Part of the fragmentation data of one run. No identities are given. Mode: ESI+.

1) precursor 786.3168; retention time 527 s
<peaks>
122.0967 22%
123.0956 8%
161.0939 13%
187.0760 12%
189.0907 23%
205.0857 11%
207.0987 24%
208.1071 8%
215.0677 17%
217.0868 14%
219.0635 8%
233.0798 51%
235.0989 19%
249.1070 8%
251.0893 15%
261.0751 32%
261.1147 10%
279.0872 100%
280.0842 12%
297.0976 36%
353.1575 16%
393.1522 21%
450.2205 10%
505.2754 38%
506.2828 15%
561.3381 13%
562.3318 15%
617.3987 50%
618.4001 17%
674.4543 26%
675.4654 16%
677.4191 37%
678.4365 9%
729.5241 69%
730.5266 18%
784.5588 15%
</peaks>

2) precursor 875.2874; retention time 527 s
<peaks>
209.0813 19%
213.0867 26%
214.0972 16%
217.1031 54%
221.0824 42%
222.0753 17%
226.9482 22%
231.1043 29%
233.1184 30%
245.0846 43%
246.0818 19%
259.0945 53%
277.1066 34%
287.0900 47%
288.0937 48%
288.1645 21%
305.1026 66%
306.0977 34%
323.1070 84%
323.1404 18%
362.1728 26%
362.9206 21%
379.1736 45%
430.9013 25%
643.4107 30%
700.4852 34%
703.4412 18%
703.4634 30%
705.4713 21%
813.6155 17%
814.5717 16%
815.5636 42%
816.5722 24%
843.5647 23%
872.6212 100%
873.6183 58%
</peaks>

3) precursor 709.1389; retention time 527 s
<peaks>
122.9242 45%
129.9914 45%
147.1154 57%
158.9684 42%
161.0959 44%
173.1324 42%
181.1260 42%
184.1006 53%
191.1089 63%
226.2244 41%
226.9547 100%
239.0610 46%
243.9482 42%
249.1792 46%
323.1110 41%
329.2431 43%
333.2530 46%
352.9108 54%
366.0648 47%
371.1660 59%
387.1928 46%
439.1967 55%
487.1656 49%
491.3390 45%
495.2673 76%
540.3709 42%
551.3235 67%
554.3630 51%
584.0665 45%
605.8725 49%
607.3627 45%
661.4346 45%
693.3293 55%
705.4755 45%
705.9703 47%
707.4886 44%
</peaks>

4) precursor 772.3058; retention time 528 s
<peaks>
108.0804 75%
113.0742 28%
128.9542 25%
129.9912 25%
147.1154 41%
158.9638 41%
161.1288 24%
164.0803 34%
165.0838 31%
167.0689 24%
177.0404 32%
188.8841 25%
189.1248 26%
194.1251 29%
222.0677 28%
226.9514 99%
227.9552 41%
235.0956 26%
257.1241 30%
265.0701 24%
279.1537 29%
331.1708 35%
335.2188 94%
338.1942 24%
354.1606 27%
362.9187 25%
391.2689 100%
422.7517 25%
429.2874 24%
430.9137 32%
446.8908 28%
449.8324 28%
499.8503 27%
514.3350 25%
519.3638 34%
762.5159 28%
</peaks>

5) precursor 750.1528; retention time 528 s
<peaks>
269.0921 1%
315.0569 2%
331.1468 2%
333.0644 2%
387.2086 4%
388.2127 1%
401.1888 1%
441.2908 1%
449.1505 1%
487.1818 3%
488.1898 1%
489.1742 1%
505.1885 1%
521.2240 2%
631.4210 3%
632.4288 1%
638.2949 1%
653.3182 7%
654.3179 3%
655.3113 2%
693.3499 22%
694.3513 9%
695.3480 13%
696.3505 4%
709.3820 100%
710.3845 42%
711.3805 48%
712.3813 15%
713.3845 3%
</peaks>

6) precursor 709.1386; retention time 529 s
<peaks>
107.9683 60%
128.9476 46%
129.9848 40%
153.9673 44%
182.1939 44%
201.1255 42%
226.9506 64%
226.9737 49%
245.1370 44%
261.1613 44%
283.2693 48%
286.1506 59%
297.9798 48%
311.2975 42%
323.1794 55%
331.1458 43%
371.1674 47%
392.9022 54%
464.6984 41%
495.2671 42%
496.2842 46%
503.4036 45%
547.9578 47%
552.3365 43%
594.4058 44%
605.7361 47%
620.2229 46%
621.8944 46%
656.9388 55%
693.3538 72%
705.5246 69%
706.5110 61%
706.5839 42%
707.3150 46%
707.4677 62%
707.4814 100%
</peaks>

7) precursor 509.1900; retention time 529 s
<peaks>
130.0710 18%
172.1154 29%
184.8902 32%
203.0664 39%
207.0994 27%
233.9103 28%
237.9609 28%
271.7354 9%
312.8163 25%
314.7942 26%
329.1677 37%
340.3465 41%
357.1300 34%
358.1425 41%
371.1630 34%
372.1641 16%
373.1900 23%
381.2961 34%
397.2339 30%
421.2273 27%
441.2964 29%
471.0958 33%
490.2946 38%
504.6100 24%
506.3352 100%
506.4626 34%
506.5701 44%
507.2343 19%
507.3170 34%
507.3459 79%
507.4036 22%
</peaks>

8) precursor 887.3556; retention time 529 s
<peaks>
107.9715 20%
122.0923 25%
123.0788 18%
195.9795 18%
209.1322 18%
226.9510 32%
229.8583 20%
266.1477 19%
274.0339 18%
284.1703 27%
317.1752 18%
329.2438 18%
346.1689 19%
440.2059 20%
467.2073 19%
473.1542 29%
488.1958 21%
488.2651 22%
533.2777 35%
548.3026 20%
551.2869 31%
567.9702 20%
582.8557 18%
600.3522 20%
617.8757 24%
645.3848 20%
712.4885 39%
772.5065 22%
773.5144 22%
775.5255 20%
824.6060 32%
825.5912 27%
884.5065 38%
884.6168 100%
885.6285 71%
885.7262 20%
</peaks>

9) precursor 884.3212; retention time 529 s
<peaks>
134.9993 26%
138.0246 23%
158.9561 30%
175.9566 28%
216.0969 25%
216.9169 23%
217.1081 100%
226.9576 36%
227.1116 25%
242.9264 36%
250.0883 26%
251.8161 24%
280.0860 27%
284.1524 40%
302.1714 35%
312.1597 35%
328.1533 45%
374.1588 57%
392.1717 33%
477.2107 40%
569.3845 24%
600.3434 29%
601.3726 35%
646.3965 24%
663.4138 31%
664.3994 36%
709.3983 41%
710.3846 34%
711.3654 28%
712.4672 42%
713.4408 27%
714.4766 35%
772.4729 47%
775.5276 28%
776.5305 43%
881.6337 28%
</peaks>

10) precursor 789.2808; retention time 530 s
<peaks>
145.0646 14%
187.0751 14%
189.0897 28%
205.0867 16%
207.1002 41%
215.0708 9%
217.0836 21%
233.0800 47%
235.0968 38%
251.0928 34%
252.0949 10%
261.0767 26%
279.0849 100%
280.0888 41%
297.0947 42%
299.1018 9%
353.1537 15%
393.1518 14%
505.2735 53%
506.2767 12%
548.3914 10%
561.3253 10%
562.3337 11%
563.3361 10%
617.4012 74%
618.4086 30%
674.4555 11%
675.4521 11%
677.4263 27%
678.4236 11%
709.3576 14%
729.5219 73%
730.5250 30%
731.5334 20%
786.5797 55%
787.5842 45%
</peaks>

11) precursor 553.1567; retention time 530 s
<peaks>
129.9842 17%
158.9655 16%
186.8839 19%
194.9880 16%
218.8667 17%
243.9626 16%
268.1895 20%
273.0745 16%
288.2811 19%
298.3119 23%
298.3494 44%
299.3510 14%
311.2976 26%
313.1713 15%
369.2027 29%
370.2108 17%
371.0307 15%
382.2705 17%
385.1790 21%
440.2745 20%
441.2048 44%
442.2281 15%
482.2610 24%
490.1118 16%
497.2753 72%
497.3265 22%
498.2729 50%
504.8403 15%
510.3287 15%
519.3559 21%
550.3062 20%
550.4554 15%
550.6227 100%
551.2776 16%
551.3698 40%
551.6261 48%
</peaks>

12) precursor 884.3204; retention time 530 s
<peaks>
96.0245 43%
135.0115 49%
145.1206 36%
158.0984 36%
217.1037 100%
226.9568 49%
262.1227 42%
263.9594 37%
265.9628 57%
277.1216 37%
282.1463 44%
283.1575 43%
284.1573 88%
302.1798 60%
303.1793 40%
310.1358 70%
318.1719 36%
328.1475 68%
362.9132 43%
374.1563 93%
383.1037 43%
411.0352 40%
533.2649 47%
600.3528 92%
664.4026 49%
709.3610 47%
709.3736 52%
712.4023 44%
712.4764 50%
773.4977 38%
775.5271 84%
820.6157 37%
824.5888 60%
825.5991 57%
881.2466 40%
881.6145 53%
</peaks>

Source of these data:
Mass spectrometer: maXis
Material: BELLADONNINE
Method: Bruker maXis qTOF, C18, positive ESI, data-dependent MS/MS
Extract: methanol
Run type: standard
Title: Pretwick Phytochemical Library (NIH)
